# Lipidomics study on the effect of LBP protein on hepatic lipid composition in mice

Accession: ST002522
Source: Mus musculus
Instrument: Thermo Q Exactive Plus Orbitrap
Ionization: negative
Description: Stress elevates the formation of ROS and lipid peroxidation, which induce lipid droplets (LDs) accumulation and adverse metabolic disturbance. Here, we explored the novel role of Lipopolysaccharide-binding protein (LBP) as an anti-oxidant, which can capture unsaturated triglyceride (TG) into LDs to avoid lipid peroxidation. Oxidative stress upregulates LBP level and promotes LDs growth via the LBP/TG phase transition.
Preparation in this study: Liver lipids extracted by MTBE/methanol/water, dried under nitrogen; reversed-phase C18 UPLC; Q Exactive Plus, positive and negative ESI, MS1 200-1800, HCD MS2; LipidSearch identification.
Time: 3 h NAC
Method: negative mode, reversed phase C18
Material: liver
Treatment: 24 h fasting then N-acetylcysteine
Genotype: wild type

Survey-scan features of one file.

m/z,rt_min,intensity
387.1145,16.59,8.6e4
737.4938,16.59,5.5e4
405.2676,16.59,5.4e4
341.1088,16.59,5.1e4
257.0513,16.61,8.7e4
228.1601,16.61,6.4e4
1123.9376,16.64,1.2e5
1097.9221,16.68,1.1e5
1247.9772,16.71,1.5e5
942.8505,16.71,1.0e5
1273.9927,16.73,1.5e5
1300.0072,16.73,8.3e4
1138.9449,16.75,8.0e4
930.8507,16.78,4.6e5
956.8662,16.78,4.2e5
452.9229,16.78,6.5e4
333.1352,16.78,5.9e4
904.8349,16.80,2.1e5
1472.9654,16.80,7.4e4
243.9528,16.80,6.5e4
306.9192,16.80,6.0e4
294.9505,16.80,5.8e4
723.4784,16.85,2.2e5
299.0986,16.87,1.6e5
257.0514,16.87,9.1e4
254.1243,16.87,7.4e4
345.1041,16.87,6.6e4
256.9549,16.87,6.3e4
221.0244,16.87,6.1e4
230.0490,16.87,5.8e4
405.2675,16.87,5.6e4
242.1760,16.90,1.2e5
216.0061,16.90,7.1e4
242.9432,16.90,5.9e4
790.5400,16.94,3.0e5
762.5079,16.94,2.1e5
885.5507,16.94,1.5e5
918.8507,16.94,1.1e5
1276.0079,16.94,1.1e5
788.5198,16.94,7.4e4
944.8657,16.97,7.6e4
294.9501,17.04,8.2e4
243.9528,17.04,8.2e4
932.8666,17.09,3.4e5
958.8819,17.09,2.5e5
384.9352,17.09,1.0e5
452.9229,17.09,7.6e4
333.1352,17.09,7.5e4
1470.9509,17.09,6.4e4
238.9315,17.09,5.4e4
316.9477,17.11,2.3e5
1486.1646,17.11,1.1e5
367.9064,17.13,4.2e5
248.9612,17.13,3.1e5
377.2728,17.13,1.4e5
361.1633,17.13,1.2e5
723.4769,17.13,7.4e4
724.4847,17.13,7.0e4
338.1972,17.13,6.1e4
254.1243,17.13,6.1e4
306.9191,17.30,6.5e4
960.8972,17.32,8.1e4
919.7109,17.35,6.7e4
216.0061,17.37,6.5e4
1554.2270,17.42,5.1e4
243.9529,17.49,1.8e5
294.9501,17.49,1.6e5
216.7800,17.49,5.9e4
350.1253,17.49,5.8e4
214.9997,17.49,5.5e4
340.9400,17.49,5.3e4
214.7829,17.51,6.6e4
258.9006,17.77,5.3e4
212.9105,17.80,1.9e5
200.8583,17.82,1.2e5
1266.1166,18.03,5.5e4
1258.1251,18.06,1.4e5
215.0139,18.22,1.4e5
496.1026,18.32,1.4e5
493.1116,18.36,1.0e5
492.1090,18.46,3.9e5
207.1386,18.46,1.1e5
216.0061,18.55,7.2e4
962.3954,18.55,5.3e4
494.1059,18.62,3.8e5
344.8850,18.62,1.8e5
319.8169,18.62,1.7e5
321.8139,18.62,1.7e5
300.9197,18.64,5.7e4
261.7750,18.74,8.0e4
263.7721,18.76,8.1e4
764.5232,18.76,6.6e4
323.8110,18.76,5.8e4
241.7576,18.79,1.0e5
345.9088,18.79,9.3e4
248.9218,18.79,7.3e4
214.9997,18.85,5.6e4
216.0060,18.88,6.8e4
311.2016,18.90,1.4e5
348.8787,18.90,6.5e4
